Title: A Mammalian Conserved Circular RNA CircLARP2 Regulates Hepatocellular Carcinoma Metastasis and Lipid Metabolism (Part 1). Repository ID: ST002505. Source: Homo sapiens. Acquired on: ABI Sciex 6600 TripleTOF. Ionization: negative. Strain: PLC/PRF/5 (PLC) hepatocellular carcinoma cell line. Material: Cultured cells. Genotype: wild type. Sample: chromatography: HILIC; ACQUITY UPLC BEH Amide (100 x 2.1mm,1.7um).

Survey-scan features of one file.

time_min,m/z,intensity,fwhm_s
1.65,283.263,2.3e3,32
1.65,788.525,1.9e3,9
1.65,391.003,1.4e3,30
1.65,183.004,1.1e3,75
1.66,332.058,7.4e3,11
1.66,356.101,5.7e3,13
1.66,771.582,4.4e3,8
1.66,888.638,2.2e3,16
1.66,253.068,1.6e3,12
1.66,875.622,1.2e3,26
1.66,900.632,1.2e3,24
1.66,96.960,1.1e3,31
1.68,138.056,2.6e3,39
1.68,700.531,1.6e3,19
1.68,723.511,1.6e3,11
1.68,756.559,1.3e3,24
1.68,172.993,1.1e3,24
1.69,730.554,2.4e3,8
1.69,700.522,1.5e3,5
1.69,241.072,1.2e3,30
1.69,151.059,1.2e3,29
1.70,183.066,4.7e3,24
1.70,116.042,1.7e3,37
1.70,169.070,1.6e3,34
1.71,385.252,1.4e3,22
1.71,139.076,1.3e3,17
1.71,778.577,1.2e3,6
1.72,874.619,2.4e3,29
1.72,116.044,1.7e3,14
1.72,900.611,1.1e3,6
1.74,148.040,6.4e3,77
1.74,772.534,3.3e3,15
1.74,138.021,1.6e3,7
1.74,850.601,1.2e3,11
1.75,435.286,2.5e3,22
1.75,157.088,1.8e3,21
1.75,758.576,1.2e3,23
1.75,118.029,1.2e3,15
1.76,773.536,3.0e3,24
1.76,122.975,1.9e3,60
1.76,433.271,1.8e3,19
1.76,805.581,1.5e3,7
1.76,146.024,1.5e3,53
1.76,329.235,1.2e3,32
1.78,248.972,2.4e3,59
1.78,265.147,1.3e3,36
1.81,778.564,1.4e3,16
1.82,220.146,1.3e3,22
1.82,147.031,1.3e3,42
1.83,701.530,1.2e3,18
1.84,864.580,1.4e3,15
1.85,792.566,3.9e3,9
1.87,803.598,1.6e3,26
1.87,826.596,1.1e3,28
1.88,776.567,3.6e3,21
1.88,227.067,1.4e3,9
1.88,828.614,1.1e3,18
1.88,888.639,1.1e3,11
1.89,774.546,4.2e3,22
1.89,144.044,2.8e3,29
1.89,750.543,2.7e3,25
1.89,848.590,2.5e3,27
1.89,122.061,2.2e3,29
1.89,796.557,1.3e3,19
1.89,699.499,1.1e3,21
1.90,741.529,1.2e3,15
1.91,847.592,2.7e3,40
1.95,772.574,4.4e3,14
1.95,149.024,2.0e3,28
1.95,754.575,1.4e3,12
1.96,756.559,2.4e3,5
1.96,763.514,1.7e3,17
1.96,752.554,1.5e3,6
1.96,806.589,1.2e3,10
1.97,699.505,1.7e3,12
1.97,451.286,1.2e3,13
1.97,689.498,1.1e3,14
1.97,725.524,1.1e3,18
1.99,728.559,3.6e3,20
1.99,144.046,3.1e3,12
1.99,180.017,2.6e3,6
1.99,777.571,2.1e3,11
1.99,219.176,1.2e3,55
2.00,767.543,3.3e3,19
2.00,63.962,2.5e3,14
2.00,864.576,1.3e3,10
2.01,794.549,5.1e3,40
2.01,802.593,3.1e3,18
2.01,366.123,1.5e3,14
2.01,283.263,1.3e3,32
2.01,872.634,1.3e3,17
2.01,939.600,1.1e3,9
2.01,900.607,1.1e3,10
2.02,132.048,7.0e3,15
2.02,793.542,3.7e3,22
2.03,805.579,3.1e3,9
2.03,756.553,2.3e3,14
2.03,179.035,1.6e3,17
2.03,450.094,1.2e3,21
2.03,814.560,1.1e3,27
